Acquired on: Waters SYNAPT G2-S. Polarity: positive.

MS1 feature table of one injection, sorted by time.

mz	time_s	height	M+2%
258.960	1107	3.7e2	-
339.969	1107	2.5e2	-
753.236	1107	1.4e2	-
481.978	1109	3.2e2	-
243.991	1109	2.8e2	-
710.194	1109	2.2e2	-
546.997	1109	2.2e2	-
200.986	1109	2.0e2	-
298.976	1109	1.9e2	-
212.239	1109	1.9e2	-
780.144	1109	1.5e2	-
422.979	1109	1.5e2	-
799.240	1110	2.6e2	-
762.208	1110	2.3e2	-
368.424	1110	1.6e2	-
327.003	1110	1.4e2	-
247.003	1111	4.3e2	-
268.031	1111	3.7e2	-
180.975	1111	2.6e2	-
340.964	1111	1.6e2	-
422.970	1112	2.4e2	-
449.026	1112	2.0e2	-
836.233	1112	1.9e2	-
174.089	1112	1.9e2	-
342.960	1112	1.4e2	-
526.006	1112	1.4e2	-
203.061	1113	2.0e2	-
278.954	1113	1.9e2	-
126.031	1113	1.9e2	-
731.135	1113	1.6e2	-
375.213	1114	4.3e2	-
306.307	1114	3.4e2	-
226.181	1114	2.4e2	-
551.630	1114	2.3e2	-
400.951	1114	1.7e2	-
181.169	1114	1.6e2	-
609.336	1114	1.5e2	-
287.044	1115	3.9e2	-
752.232	1115	3.6e2	-
260.994	1115	3.1e2	-
282.013	1115	2.6e2	-
244.023	1115	2.4e2	-
126.999	1115	1.8e2	-
502.962	1115	1.6e2	-
460.476	1115	1.5e2	-
624.954	1115	1.4e2	-
388.391	1116	3.3e2	-
416.930	1116	1.7e2	-
711.215	1116	1.6e2	-
180.978	1117	3.7e2	-
170.129	1117	2.6e2	-
358.957	1117	2.1e2	-
801.246	1117	2.0e2	-
259.998	1117	1.8e2	-
688.197	1117	1.7e2	-
516.536	1117	1.5e2	-
451.022	1117	1.4e2	-
761.210	1118	3.3e2	-
611.177	1118	3.1e2	-
217.105	1118	3.0e2	-
258.964	1118	2.9e2	-
184.996	1118	2.6e2	-
199.179	1118	2.1e2	-
139.123	1118	1.9e2	-
482.968	1118	1.6e2	-
228.013	1119	2.2e2	-
225.027	1119	1.9e2	-
422.989	1119	1.8e2	-
316.995	1119	1.8e2	-
259.938	1119	1.7e2	-
399.250	1119	1.7e2	-
268.033	1121	3.9e2	-
835.230	1121	3.4e2	-
300.989	1121	3.0e2	-
169.133	1121	2.3e2	-
376.928	1121	2.1e2	-
694.177	1121	1.9e2	-
438.964	1121	1.9e2	-
226.023	1121	1.9e2	-
715.156	1121	1.8e2	-
800.255	1121	1.6e2	-
372.944	1121	1.5e2	-
593.438	1121	1.5e2	-
659.478	1122	1.9e2	-
258.279	1122	1.4e2	-
116.986	1123	3.7e2	-
103.006	1123	2.6e2	-
622.986	1123	1.9e2	-
173.079	1123	1.7e2	-
267.033	1124	2.2e2	-
578.957	1124	1.8e2	-
526.429	1124	1.5e2	-
346.308	1124	1.4e2	-
388.395	1125	3.3e2	-
303.019	1125	2.1e2	-
332.353	1125	1.8e2	-
100.979	1125	1.6e2	-
127.025	1125	1.6e2	-
482.975	1126	2.7e2	-
285.012	1126	2.6e2	-
612.173	1126	2.4e2	-
406.991	1126	2.3e2	-
386.992	1126	1.7e2	-
687.199	1127	4.0e2	-
762.215	1127	2.3e2	-
209.154	1127	1.9e2	-
269.301	1127	1.6e2	-
527.005	1127	1.5e2	-
721.501	1127	1.5e2	-
233.077	1127	1.5e2	-
482.998	1127	1.4e2	-
424.983	1127	1.4e2	-
244.020	1128	3.3e2	-
385.994	1128	1.7e2	-
400.976	1129	4.2e2	-
259.999	1129	1.9e2	-
327.011	1129	1.8e2	-
326.009	1129	1.5e2	-
267.036	1130	3.6e2	-
327.003	1130	2.5e2	-
243.985	1130	2.2e2	-
129.101	1130	1.8e2	-
199.179	1130	1.6e2	-
437.201	1130	1.3e2	-
611.180	1131	3.9e2	-
326.377	1131	3.8e2	-
133.065	1131	2.1e2	-
335.340	1131	1.8e2	-
638.963	1131	1.8e2	-
547.000	1131	1.8e2	-
298.950	1131	1.7e2	-
481.976	1133	2.9e2	-
693.180	1133	2.8e2	-
158.996	1133	2.0e2	-
224.022	1133	1.6e2	-
126.030	1134	1.7e2	-
427.050	1134	1.7e2	-
578.951	1134	1.3e2	-
124.036	1134	1.3e2	-
622.983	1135	1.9e2	-
406.987	1135	1.9e2	-
421.966	1135	1.7e2	-
710.194	1136	3.1e2	-
278.954	1136	2.4e2	-
189.113	1136	2.3e2	-
413.263	1136	2.1e2	-
614.478	1136	2.0e2	-
230.247	1136	1.8e2	-
423.198	1136	1.6e2	-
340.988	1137	3.5e2	-
226.178	1137	2.3e2	-
801.239	1137	2.1e2	-
156.964	1137	1.7e2	-
800.240	1137	1.5e2	-
376.357	1137	1.4e2	-
323.986	1138	3.4e2	-
280.096	1138	2.6e2	-
402.964	1138	1.5e2	-
224.025	1139	3.1e2	-
247.029	1139	2.0e2	-
640.928	1139	1.6e2	-
325.010	1139	1.6e2	-
226.970	1139	1.3e2	-
487.504	1140	4.5e2	-
143.017	1140	4.1e2	-
779.145	1140	3.0e2	-
175.132	1140	2.7e2	-
200.972	1140	2.5e2	-
160.046	1140	2.2e2	-
148.086	1140	2.1e2	-
449.021	1140	1.9e2	-
482.960	1140	1.6e2	-
111.091	1141	4.5e2	-
359.235	1141	2.5e2	-
799.246	1141	2.5e2	-
339.964	1141	1.9e2	-
536.160	1141	1.8e2	-
415.952	1141	1.8e2	-
556.958	1142	3.7e2	-
551.632	1142	2.5e2	-
541.981	1142	2.0e2	-
258.965	1142	1.7e2	-
302.019	1143	3.2e2	-
187.125	1143	2.1e2	-
213.113	1143	2.0e2	-
486.994	1143	1.8e2	-
316.994	1143	1.5e2	-
760.203	1144	2.6e2	-
127.024	1144	1.4e2	-
260.956	1145	4.4e2	-
399.975	1145	4.2e2	-
300.023	1145	3.3e2	-
326.375	1145	3.1e2	-
496.949	1145	2.4e2	-
241.002	1145	1.8e2	-
460.477	1145	1.6e2	-
181.169	1145	1.5e2	-
302.024	1145	1.5e2	-
143.018	1147	4.0e2	-
465.995	1147	2.1e2	-
356.960	1147	1.8e2	-
260.995	1147	1.6e2	-
281.049	1147	1.5e2	-
258.280	1147	1.4e2	-
369.019	1148	2.9e2	-
161.041	1148	2.7e2	-
527.003	1148	1.9e2	-
339.968	1148	1.8e2	-
618.341	1148	1.7e2	-
197.991	1148	1.4e2	-
202.066	1148	1.3e2	-
556.963	1149	3.5e2	-
244.981	1149	3.5e2	-
348.325	1149	2.6e2	-
358.960	1149	1.4e2	-
230.139	1150	3.8e2	-
258.960	1150	3.3e2	-
172.943	1150	2.5e2	-
762.219	1150	2.2e2	-
406.993	1150	1.6e2	-
209.152	1150	1.6e2	-
393.292	1150	1.6e2	-
140.988	1150	1.5e2	-
255.980	1150	1.4e2	-
835.235	1151	3.9e2	-
516.533	1151	2.1e2	-
482.975	1151	1.9e2	-
694.177	1151	1.8e2	-
399.251	1151	1.6e2	-
327.007	1151	1.5e2	-
310.199	1151	1.3e2	-
833.242	1152	4.4e2	-
287.046	1152	2.8e2	-
243.988	1152	1.9e2	-
288.044	1152	1.5e2	-
247.165	1153	2.1e2	-
230.247	1153	2.0e2	-
439.170	1153	1.6e2	-
244.019	1154	3.1e2	-
761.213	1154	3.0e2	-
258.964	1154	2.9e2	-
416.929	1154	2.4e2	-
429.236	1154	2.2e2	-
413.266	1154	2.0e2	-
436.933	1154	1.8e2	-
614.486	1154	1.8e2	-
342.959	1154	1.6e2	-
259.939	1154	1.6e2	-
465.001	1155	4.2e2	-
356.965	1155	3.3e2	-
487.499	1155	2.3e2	-
303.016	1155	1.9e2	-
189.113	1155	1.8e2	-
731.131	1155	1.5e2	-
438.951	1155	1.4e2	-
385.996	1155	1.3e2	-
241.270	1156	3.1e2	-
296.955	1156	2.0e2	-
344.980	1156	1.9e2	-
836.231	1156	1.7e2	-
389.013	1156	1.7e2	-
376.351	1156	1.4e2	-
421.966	1156	1.3e2	-
171.148	1157	4.2e2	-
224.024	1157	3.1e2	-
242.996	1157	3.0e2	-
149.023	1157	3.0e2	-
800.247	1157	3.0e2	-
198.980	1157	2.4e2	-
536.165	1157	2.1e2	-
126.998	1157	1.9e2	-
780.147	1157	1.6e2	-
451.016	1157	1.3e2	-
244.022	1158	2.5e2	-
166.052	1158	1.6e2	-
298.976	1158	1.4e2	-
570.449	1158	1.3e2	-
324.988	1159	3.3e2	-
663.450	1159	1.4e2	-
751.220	1160	4.2e2	-
799.250	1160	4.1e2	-
213.114	1160	2.3e2	-
116.985	1161	3.1e2	-
274.974	1161	3.0e2	-
226.180	1161	2.8e2	-
400.977	1161	2.7e2	-
281.050	1161	1.7e2	-
422.971	1161	1.7e2	-
329.005	1161	1.4e2	-
259.998	1163	2.1e2	-
715.158	1163	1.8e2	-
184.000	1163	1.8e2	-
307.051	1163	1.7e2	-
327.004	1163	1.6e2	-
243.988	1163	1.5e2	-
761.209	1164	2.8e2	-
835.226	1164	2.5e2	-
359.239	1164	2.4e2	-
376.356	1164	1.4e2	-
230.139	1165	3.4e2	-
309.013	1165	2.4e2	-
173.078	1165	2.0e2	-
335.340	1165	1.6e2	-
300.028	1166	1.9e2	-
368.422	1166	1.5e2	-
721.495	1166	1.4e2	-
326.377	1167	4.1e2	-
405.989	1167	2.5e2	-
323.993	1167	2.3e2	-
217.101	1167	2.0e2	-
200.988	1167	2.0e2	-
310.199	1167	1.3e2	-
694.185	1167	1.3e2	-
464.997	1168	3.9e2	-
388.391	1168	2.9e2	-
259.940	1168	2.1e2	-
302.021	1168	1.9e2	-
562.979	1168	1.8e2	-
355.068	1168	1.7e2	-
832.248	1169	3.7e2	-
278.952	1169	3.4e2	-
174.089	1169	2.2e2	-
245.019	1169	2.1e2	-
341.987	1169	1.9e2	-
247.164	1170	2.9e2	-
271.166	1170	2.1e2	-
269.302	1170	1.5e2	-
802.239	1170	1.4e2	-
148.089	1170	1.4e2	-
752.233	1171	3.7e2	-
800.250	1171	2.9e2	-
300.988	1171	2.4e2	-
200.973	1171	2.2e2	-
309.006	1171	2.0e2	-
100.024	1171	1.7e2	-
402.406	1171	1.3e2	-
354.283	1172	4.0e2	-
369.017	1172	3.5e2	-
693.176	1172	3.3e2	-
502.968	1172	1.9e2	-
339.971	1172	1.8e2	-
516.538	1172	1.7e2	-
342.982	1172	1.7e2	-
169.133	1173	3.6e2	-
467.002	1173	2.1e2	-
243.984	1173	1.7e2	-
781.140	1173	1.6e2	-
482.975	1173	1.5e2	-
348.327	1174	3.6e2	-
123.040	1174	2.2e2	-
615.453	1174	1.8e2	-
420.964	1175	4.3e2	-
375.216	1175	3.3e2	-
241.001	1175	2.9e2	-
228.008	1175	2.6e2	-
835.229	1175	2.6e2	-
415.954	1175	1.7e2	-
285.011	1176	2.5e2	-
158.996	1176	2.5e2	-
466.001	1176	2.1e2	-
762.221	1176	2.1e2	-
182.014	1176	2.0e2	-
556.968	1176	1.9e2	-
140.988	1176	1.8e2	-
242.992	1177	4.7e2	-
383.996	1177	4.5e2	-
241.272	1177	3.7e2	-
182.191	1177	3.2e2	-
344.980	1177	2.4e2	-
170.130	1177	2.4e2	-
156.966	1177	2.4e2	-
761.207	1177	1.5e2	-
611.181	1179	4.0e2	-
175.131	1179	2.4e2	-
834.248	1179	2.2e2	-
282.010	1179	1.3e2	-
278.952	1180	2.5e2	-
800.241	1181	3.3e2	-
309.009	1181	3.0e2	-
752.223	1181	2.4e2	-
540.985	1182	2.9e2	-
280.978	1182	2.8e2	-
515.527	1182	2.7e2	-
762.211	1182	2.1e2	-
199.179	1182	2.1e2	-
404.987	1183	3.0e2	-
228.011	1183	2.4e2	-
481.981	1183	1.7e2	-
406.988	1183	1.3e2	-
658.507	1183	1.3e2	-
260.959	1184	2.4e2	-
129.102	1184	2.3e2	-
687.194	1185	4.3e2	-
340.966	1185	2.9e2	-
399.248	1185	2.1e2	-
436.938	1185	1.9e2	-
310.200	1185	1.7e2	-
259.997	1185	1.3e2	-
143.039	1186	2.6e2	-
372.942	1186	1.7e2	-
